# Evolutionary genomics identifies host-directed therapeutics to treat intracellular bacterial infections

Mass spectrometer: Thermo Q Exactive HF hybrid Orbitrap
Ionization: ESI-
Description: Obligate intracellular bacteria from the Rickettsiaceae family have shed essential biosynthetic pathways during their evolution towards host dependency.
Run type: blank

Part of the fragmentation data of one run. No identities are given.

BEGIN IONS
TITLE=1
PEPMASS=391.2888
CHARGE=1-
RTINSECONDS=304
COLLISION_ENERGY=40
59.0125 100
END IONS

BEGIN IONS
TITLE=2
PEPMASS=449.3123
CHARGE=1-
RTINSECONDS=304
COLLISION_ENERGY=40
352.2085 79
317.8640 97
301.7798 94
217.8190 69
142.8322 84
102.9854 82
61.9871 100
END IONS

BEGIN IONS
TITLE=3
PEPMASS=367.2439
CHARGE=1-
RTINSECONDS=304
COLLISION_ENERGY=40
301.7966 100
257.0854 52
232.9346 54
217.0035 52
213.0049 52
193.0078 54
117.1271 43
114.0398 42
56.0442 44
END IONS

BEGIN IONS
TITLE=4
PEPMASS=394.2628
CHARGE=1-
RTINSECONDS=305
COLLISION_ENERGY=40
350.1639 19
301.7816 25
250.1586 20
233.9501 17
112.1014 21
71.9661 16
61.9871 100
END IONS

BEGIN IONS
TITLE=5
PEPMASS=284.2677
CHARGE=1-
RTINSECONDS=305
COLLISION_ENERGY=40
284.2677 100
217.3689 5
128.2168 4
126.1035 4
76.4553 4
66.8786 4
END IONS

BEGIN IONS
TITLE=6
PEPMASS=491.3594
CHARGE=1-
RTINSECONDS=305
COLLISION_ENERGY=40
350.8186 39
301.7874 100
245.0975 39
119.0331 29
END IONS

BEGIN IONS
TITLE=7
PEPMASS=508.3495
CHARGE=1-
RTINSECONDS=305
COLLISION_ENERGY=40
301.7873 63
259.7802 13
103.0910 14
61.9871 100
59.0128 21
END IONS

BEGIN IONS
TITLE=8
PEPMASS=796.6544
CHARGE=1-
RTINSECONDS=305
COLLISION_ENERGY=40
722.6173 64
693.5125 8
301.7950 16
269.2921 7
168.0421 36
95.8696 8
78.9578 100
58.9280 6
END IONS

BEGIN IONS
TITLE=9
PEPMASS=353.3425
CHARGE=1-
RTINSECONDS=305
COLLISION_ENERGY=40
353.3435 100
301.7805 14
220.1953 12
101.8692 11
96.9591 22
73.0452 12
END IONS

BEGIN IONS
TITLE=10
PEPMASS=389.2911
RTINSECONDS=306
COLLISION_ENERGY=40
301.7863 100
137.9507 20
126.1436 22
93.9150 18
79.0625 19
59.0126 66
END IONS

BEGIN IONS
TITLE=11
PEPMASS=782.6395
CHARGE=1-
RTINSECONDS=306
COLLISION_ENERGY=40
722.6188 63
606.9650 5
423.0690 5
389.9644 5
301.7900 10
253.7484 5
168.0425 23
109.9568 5
78.9578 100
64.9502 5
61.9874 8
END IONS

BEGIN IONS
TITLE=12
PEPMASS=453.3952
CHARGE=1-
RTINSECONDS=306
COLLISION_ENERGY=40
453.3936 37
301.7854 19
297.1627 15
107.8623 15
83.0489 100
81.0333 34
END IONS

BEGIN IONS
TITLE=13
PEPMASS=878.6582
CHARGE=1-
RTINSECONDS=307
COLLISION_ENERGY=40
722.6187 20
401.7899 12
301.7911 71
164.8792 12
141.0155 100
78.9581 28
END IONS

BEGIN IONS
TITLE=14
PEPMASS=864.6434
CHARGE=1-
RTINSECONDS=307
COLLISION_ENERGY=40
301.8176 16
301.7746 34
207.8123 10
127.0000 100
78.9578 15
END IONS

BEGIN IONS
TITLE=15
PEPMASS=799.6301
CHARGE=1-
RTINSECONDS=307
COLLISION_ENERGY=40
725.6349 6
650.5040 4
519.2056 5
370.9789 5
329.2051 4
301.7915 6
266.7745 6
78.9577 11
68.9945 5
61.9870 100
END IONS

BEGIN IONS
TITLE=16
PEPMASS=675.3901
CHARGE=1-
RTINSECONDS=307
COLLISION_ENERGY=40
301.8030 19
207.9342 5
127.8978 5
61.9870 100
60.9669 6
END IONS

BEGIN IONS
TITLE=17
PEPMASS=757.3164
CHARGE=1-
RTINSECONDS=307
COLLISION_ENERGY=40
304.1111 11
86.0219 14
70.0656 10
61.9870 100
59.9653 11
56.0672 12
END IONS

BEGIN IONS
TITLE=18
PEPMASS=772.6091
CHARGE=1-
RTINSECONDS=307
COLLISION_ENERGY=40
722.6189 67
472.2452 14
301.7964 52
168.0425 19
78.9579 100
53.9083 12
END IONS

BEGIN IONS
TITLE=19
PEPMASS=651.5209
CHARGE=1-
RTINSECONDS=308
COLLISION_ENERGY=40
589.0597 32
500.5032 30
301.8021 31
235.7594 31
69.9023 25
59.0127 100
END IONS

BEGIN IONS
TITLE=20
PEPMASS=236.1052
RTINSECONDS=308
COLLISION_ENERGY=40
236.1046 100
192.1150 28
177.0911 38
95.0821 13
61.9872 18
END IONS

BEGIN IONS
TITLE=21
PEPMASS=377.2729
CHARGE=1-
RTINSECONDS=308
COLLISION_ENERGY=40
302.7648 55
301.7933 100
249.3601 52
188.6657 51
171.4503 42
71.3528 45
67.0023 43
53.2922 45
END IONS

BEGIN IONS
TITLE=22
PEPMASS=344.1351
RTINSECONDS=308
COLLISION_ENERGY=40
301.7863 100
295.0621 50
244.2160 51
98.2918 51
63.4355 50
END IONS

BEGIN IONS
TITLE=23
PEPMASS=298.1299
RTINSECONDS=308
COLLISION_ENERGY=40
284.7284 8
184.0425 100
166.0325 23
60.9738 40
57.0560 6
END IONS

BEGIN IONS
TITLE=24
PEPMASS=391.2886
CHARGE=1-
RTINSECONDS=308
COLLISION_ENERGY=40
301.7967 4
59.0125 100
END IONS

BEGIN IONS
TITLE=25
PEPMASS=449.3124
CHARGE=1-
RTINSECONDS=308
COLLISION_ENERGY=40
382.3960 87
301.7960 85
172.3739 96
67.7411 73
65.5349 76
62.3308 73
55.9117 70
53.1921 100
END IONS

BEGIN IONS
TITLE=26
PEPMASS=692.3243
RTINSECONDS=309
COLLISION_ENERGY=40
301.7983 100
136.4797 19
122.2904 18
88.8164 19
62.9786 18
59.0126 98
55.7984 17
55.5495 20
END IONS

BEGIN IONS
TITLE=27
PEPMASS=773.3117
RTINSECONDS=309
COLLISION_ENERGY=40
723.6144 15
494.3980 11
459.2511 9
301.8015 12
78.9578 23
61.9871 100
END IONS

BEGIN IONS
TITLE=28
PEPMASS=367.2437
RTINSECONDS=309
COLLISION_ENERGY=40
346.9985 62
301.7938 100
133.8298 59
131.8989 57
END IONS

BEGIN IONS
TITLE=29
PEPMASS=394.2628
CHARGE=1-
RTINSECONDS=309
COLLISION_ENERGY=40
301.7861 23
267.0331 13
86.9288 13
61.9872 100
END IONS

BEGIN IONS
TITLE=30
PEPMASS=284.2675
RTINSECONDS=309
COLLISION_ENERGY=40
284.2674 100
95.9200 4
65.0780 4
57.0486 4
END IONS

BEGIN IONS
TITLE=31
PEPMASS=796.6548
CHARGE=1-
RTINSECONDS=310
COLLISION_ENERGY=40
722.6174 56
168.0423 28
78.9578 100
END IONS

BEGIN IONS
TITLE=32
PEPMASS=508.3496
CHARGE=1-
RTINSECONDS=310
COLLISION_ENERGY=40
310.1191 9
301.7791 22
61.9870 100
59.0127 16
END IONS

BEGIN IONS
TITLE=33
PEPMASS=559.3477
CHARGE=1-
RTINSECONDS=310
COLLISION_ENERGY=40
487.1596 56
301.7911 80
119.1576 52
112.9852 100
112.9433 49
68.9947 64
52.9535 48
END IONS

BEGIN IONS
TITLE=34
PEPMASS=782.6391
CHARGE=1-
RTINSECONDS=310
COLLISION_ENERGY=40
722.6169 60
168.0420 26
78.9579 100
END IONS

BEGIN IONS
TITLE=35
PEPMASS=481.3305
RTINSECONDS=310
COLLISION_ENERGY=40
391.2373 40
301.8084 45
295.1111 42
274.3033 35
85.0467 32
75.0077 100
55.8957 37
END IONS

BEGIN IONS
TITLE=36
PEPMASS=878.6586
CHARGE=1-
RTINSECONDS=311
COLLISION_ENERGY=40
786.5953 37
474.3636 37
383.0389 30
301.8022 29
241.1684 30
141.0158 100
END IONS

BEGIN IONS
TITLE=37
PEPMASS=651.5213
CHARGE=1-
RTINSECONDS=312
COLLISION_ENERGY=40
301.8001 68
267.2777 34
175.0679 32
59.0126 100
END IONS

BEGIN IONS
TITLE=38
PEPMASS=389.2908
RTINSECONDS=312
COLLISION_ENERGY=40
301.7976 38
290.7678 24
276.7188 24
190.8486 23
148.1575 25
93.9564 26
59.0127 100
50.9071 23
END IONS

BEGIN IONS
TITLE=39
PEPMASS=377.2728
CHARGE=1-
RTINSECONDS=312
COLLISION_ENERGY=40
301.7898 100
205.0965 53
105.4885 57
91.5769 63
61.3650 61
END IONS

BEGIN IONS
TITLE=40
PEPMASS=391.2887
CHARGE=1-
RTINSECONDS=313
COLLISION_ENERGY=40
59.0125 100
END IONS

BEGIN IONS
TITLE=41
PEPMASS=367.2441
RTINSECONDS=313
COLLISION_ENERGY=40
124.2664 93
60.4723 100
END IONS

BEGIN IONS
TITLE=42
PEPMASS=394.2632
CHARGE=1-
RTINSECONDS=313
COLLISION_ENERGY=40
338.9735 16
301.7887 27
63.0302 12
61.9870 100
59.0127 22
51.9214 15
END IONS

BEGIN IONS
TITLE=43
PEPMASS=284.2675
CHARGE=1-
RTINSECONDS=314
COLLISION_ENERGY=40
284.2674 100
280.3226 5
175.0118 5
82.9670 4
62.0518 4
END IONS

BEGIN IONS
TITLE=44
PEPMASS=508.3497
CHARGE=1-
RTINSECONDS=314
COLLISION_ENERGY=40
451.7207 10
301.8076 13
301.7766 16
278.0576 10
227.9270 9
175.0538 9
61.9870 100
59.0126 13
58.9818 8
END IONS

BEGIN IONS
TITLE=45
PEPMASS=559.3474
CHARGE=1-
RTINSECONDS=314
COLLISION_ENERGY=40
336.1528 46
301.7780 98
68.9945 100
53.9071 46
50.9909 45
END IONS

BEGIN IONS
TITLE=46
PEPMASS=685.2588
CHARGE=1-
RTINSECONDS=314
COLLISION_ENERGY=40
593.7650 17
301.7906 41
193.0557 15
61.9871 100
END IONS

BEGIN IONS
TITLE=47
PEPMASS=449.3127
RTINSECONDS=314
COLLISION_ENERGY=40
301.7985 100
217.0045 76
203.8788 68
113.9692 60
END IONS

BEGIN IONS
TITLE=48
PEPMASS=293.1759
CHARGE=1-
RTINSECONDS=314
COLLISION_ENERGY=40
293.1777 76
274.8819 15
273.8588 6
272.1834 6
249.1862 16
236.1051 64
221.1763 7
221.1540 100
220.1467 53
205.1224 7
193.1587 42
192.1157 22
136.0887 24
99.9690 5
96.9588 55
79.9564 8
71.0127 8
END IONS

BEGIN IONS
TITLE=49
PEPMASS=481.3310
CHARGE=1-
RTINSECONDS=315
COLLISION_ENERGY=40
347.4725 45
301.7898 100
198.5731 43
127.4100 39
113.6020 49
91.7613 43
87.7618 45
71.1837 42
51.7105 43
END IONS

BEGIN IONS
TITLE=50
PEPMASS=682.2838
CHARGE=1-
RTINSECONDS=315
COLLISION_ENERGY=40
445.5474 19
338.3857 19
301.7770 48
260.8176 16
99.0193 15
60.0827 13
60.0103 17
59.0125 100
END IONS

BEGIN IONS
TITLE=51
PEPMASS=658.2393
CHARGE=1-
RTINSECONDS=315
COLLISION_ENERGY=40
301.7933 76
290.8876 41
274.2776 35
61.9871 100
END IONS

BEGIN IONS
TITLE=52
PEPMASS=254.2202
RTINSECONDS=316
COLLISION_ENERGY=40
254.2213 100
168.9930 7
133.6014 7
55.9767 7
END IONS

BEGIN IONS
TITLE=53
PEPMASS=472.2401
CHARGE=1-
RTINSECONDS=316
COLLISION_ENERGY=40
422.1171 17
301.8107 53
301.7693 40
298.0294 17
61.9871 100
END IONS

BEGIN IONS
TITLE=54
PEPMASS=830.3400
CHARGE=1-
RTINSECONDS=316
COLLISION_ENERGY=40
720.3691 100
395.3887 88
394.0271 17
301.7971 29
128.9009 16
94.9288 19
END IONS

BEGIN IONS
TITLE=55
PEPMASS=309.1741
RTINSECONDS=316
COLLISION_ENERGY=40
309.1741 100
301.7917 13
299.7125 10
96.9590 62
96.0388 7
END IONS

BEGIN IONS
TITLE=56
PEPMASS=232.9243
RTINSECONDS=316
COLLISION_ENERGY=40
232.9242 64
214.9136 100
59.0125 5
END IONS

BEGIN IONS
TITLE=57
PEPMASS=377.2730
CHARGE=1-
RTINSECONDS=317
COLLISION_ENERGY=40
301.8047 100
222.6074 30
131.0208 31
100.6422 26
97.4623 29
57.4585 28
END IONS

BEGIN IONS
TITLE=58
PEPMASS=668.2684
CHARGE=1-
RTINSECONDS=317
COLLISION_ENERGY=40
490.8494 22
301.7965 100
106.5134 21
102.4489 20
92.5094 21
75.5200 20
71.3045 19
60.1837 21
END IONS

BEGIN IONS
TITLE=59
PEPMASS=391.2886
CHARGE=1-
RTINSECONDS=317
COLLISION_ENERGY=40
59.0125 100
END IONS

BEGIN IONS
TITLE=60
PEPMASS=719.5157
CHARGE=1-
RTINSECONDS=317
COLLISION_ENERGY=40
719.5109 90
538.5967 25
442.9270 22
365.8894 21
301.7959 100
283.2653 48
255.2328 41
78.8796 19
END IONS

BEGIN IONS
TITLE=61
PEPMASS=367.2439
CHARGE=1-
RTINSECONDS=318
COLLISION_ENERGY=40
301.7837 100
256.6793 56
255.9487 48
235.5989 55
128.6069 47
127.2747 46
121.3054 48
111.4264 43
85.2541 48
77.6723 41
58.6982 43
END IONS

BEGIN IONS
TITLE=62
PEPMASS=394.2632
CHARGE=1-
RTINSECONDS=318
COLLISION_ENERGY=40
301.7716 15
201.9979 11
125.8637 11
85.0180 10
61.9871 100
59.0128 15
END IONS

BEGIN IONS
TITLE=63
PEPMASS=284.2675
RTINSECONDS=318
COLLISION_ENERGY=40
284.2676 100
186.7505 4
147.2443 4
77.5117 3
76.0545 3
66.0327 4
65.1439 3
END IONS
